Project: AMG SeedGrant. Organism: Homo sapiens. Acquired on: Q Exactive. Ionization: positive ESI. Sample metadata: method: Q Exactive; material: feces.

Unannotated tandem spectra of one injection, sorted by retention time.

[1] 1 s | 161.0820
[
- [79.030,9]
- [80.050,1]
- [92.050,6]
- [93.045,37]
- [94.040,3]
- [94.053,2]
- [95.061,13]
- [96.045,13]
- [105.045,2]
- [107.061,4]
- [108.056,4]
- [110.060,2]
- [111.055,7]
- [119.060,16]
- [120.056,66]
- [121.064,21]
- [134.071,14]
- [136.051,3]
- [137.058,1]
- [144.055,3]
- [146.058,2]
- [161.082,100]
]

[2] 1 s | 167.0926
[
- [125.082,100]
- [149.023,12]
- [167.093,17]
]

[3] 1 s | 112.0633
[
- [83.061,56]
- [94.053,5]
- [95.061,4]
- [97.040,7]
- [112.063,100]
]

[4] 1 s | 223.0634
[
- [89.060,61]
- [112.108,12]
- [133.086,16]
- [149.023,17]
- [223.062,100]
]

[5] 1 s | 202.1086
[
- [120.055,3]
- [161.082,100]
- [179.092,38]
- [202.108,17]
]

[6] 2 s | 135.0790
[
- [83.025,3]
- [84.032,9]
- [93.045,96]
- [94.053,100]
- [95.061,3]
- [107.049,2]
- [107.086,2]
- [135.079,88]
]

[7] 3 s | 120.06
[
- [79.030,100]
- [92.058,2]
- [93.045,65]
]

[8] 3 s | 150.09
[
- [81.045,32]
- [108.056,100]
- [117.993,13]
- [122.032,32]
]

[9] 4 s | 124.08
[
- [82.053,55]
- [83.050,16]
- [83.056,100]
]

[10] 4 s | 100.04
[
- [83.086,42]
- [85.040,50]
- [100.040,100]
]

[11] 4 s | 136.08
[
- [85.036,4]
- [93.045,47]
- [94.049,91]
- [94.053,20]
- [95.050,10]
- [95.056,73]
- [95.061,20]
- [119.133,5]
- [119.940,5]
- [136.083,100]
]

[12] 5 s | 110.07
[
- [77.088,5]
- [93.045,38]
- [110.072,100]
]

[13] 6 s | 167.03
[
- [125.082,100]
- [149.024,11]
]

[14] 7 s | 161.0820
[
- [79.030,10]
- [92.050,7]
- [93.045,37]
- [94.053,2]
- [95.061,12]
- [96.045,14]
- [105.045,3]
- [107.061,4]
- [108.056,5]
- [110.060,2]
- [111.055,6]
- [119.060,15]
- [120.056,64]
- [121.064,21]
- [134.071,14]
- [136.050,2]
- [144.056,2]
- [161.082,100]
]

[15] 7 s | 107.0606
[
- [79.029,1]
- [79.055,51]
- [80.050,6]
- [95.050,4]
- [107.061,100]
]

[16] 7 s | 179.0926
[
- [84.960,4]
- [96.897,11]
- [96.938,3]
- [102.949,3]
- [114.948,3]
- [116.972,3]
- [118.967,4]
- [126.972,4]
- [132.959,4]
- [132.968,3]
- [137.058,3]
- [137.082,9]
- [137.923,28]
- [137.964,14]
- [141.959,13]
- [142.967,2]
- [155.933,100]
- [155.975,84]
- [173.944,13]
- [173.983,3]
- [179.093,4]
]

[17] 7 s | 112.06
[
- [88.005,3]
- [89.002,100]
- [98.008,57]
- [107.013,3]
]

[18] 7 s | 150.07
[
- [85.946,7]
- [103.956,6]
- [105.963,33]
- [113.964,7]
- [116.966,7]
- [118.943,4]
- [119.951,3]
- [120.949,2]
- [121.967,2]
- [122.964,12]
- [123.973,6]
- [126.972,100]
- [128.951,6]
- [128.963,3]
- [131.951,3]
- [131.974,4]
- [139.982,4]
- [140.951,38]
- [144.982,50]
- [146.974,11]
]

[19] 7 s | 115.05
[
- [82.995,8]
- [88.969,18]
- [90.948,92]
- [91.001,6]
- [91.949,75]
- [92.000,100]
- [97.066,17]
- [101.005,15]
- [108.959,22]
- [109.959,18]
]

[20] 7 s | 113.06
[
- [80.996,2]
- [84.960,2]
- [89.002,20]
- [89.951,24]
- [90.001,100]
- [90.948,3]
- [98.008,13]
- [99.006,75]
- [107.962,3]
- [108.012,6]
]

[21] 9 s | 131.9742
[
- [78.999,3]
- [88.005,100]
- [89.002,22]
- [90.904,3]
- [90.948,12]
- [97.010,70]
- [98.008,14]
- [99.004,2]
- [100.015,5]
- [106.015,5]
- [108.958,2]
- [113.964,20]
- [115.964,31]
- [116.972,7]
- [117.960,6]
- [121.966,4]
- [122.019,4]
- [131.974,11]
]

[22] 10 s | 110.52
[
- [77.999,5]
- [87.005,100]
- [88.005,21]
- [90.948,3]
- [96.010,16]
- [97.010,18]
]

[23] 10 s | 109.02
[
- [77.002,7]
- [84.003,3]
- [86.007,100]
- [88.005,4]
- [88.953,4]
- [95.012,13]
- [97.010,3]
]

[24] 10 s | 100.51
[
- [76.934,4]
- [88.005,4]
- [89.002,100]
- [97.010,2]
- [98.008,75]
]

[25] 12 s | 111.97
[
- [88.005,7]
- [88.953,38]
- [89.002,100]
- [97.010,6]
- [98.008,84]
- [106.963,7]
- [107.013,6]
- [111.969,10]
]

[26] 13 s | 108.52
[
- [77.002,6]
- [85.007,10]
- [85.946,2]
- [86.007,100]
- [88.005,15]
- [95.012,12]
- [97.010,14]
- [106.015,2]
]

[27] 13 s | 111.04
[
- [79.018,4]
- [87.004,17]
- [88.005,100]
- [97.010,75]
- [106.015,7]
]

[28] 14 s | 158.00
[
- [78.998,5]
- [97.008,29]
- [102.092,5]
- [106.992,44]
- [111.968,24]
- [125.003,100]
- [129.979,10]
- [158.003,4]
]

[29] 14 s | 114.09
[
- [90.948,100]
- [108.959,15]
- [114.092,28]
]

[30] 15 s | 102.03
[
- [78.998,4]
- [79.018,100]
- [84.045,3]
- [85.029,5]
- [88.024,73]
- [90.001,17]
- [91.001,17]
- [97.008,65]
- [99.007,6]
]
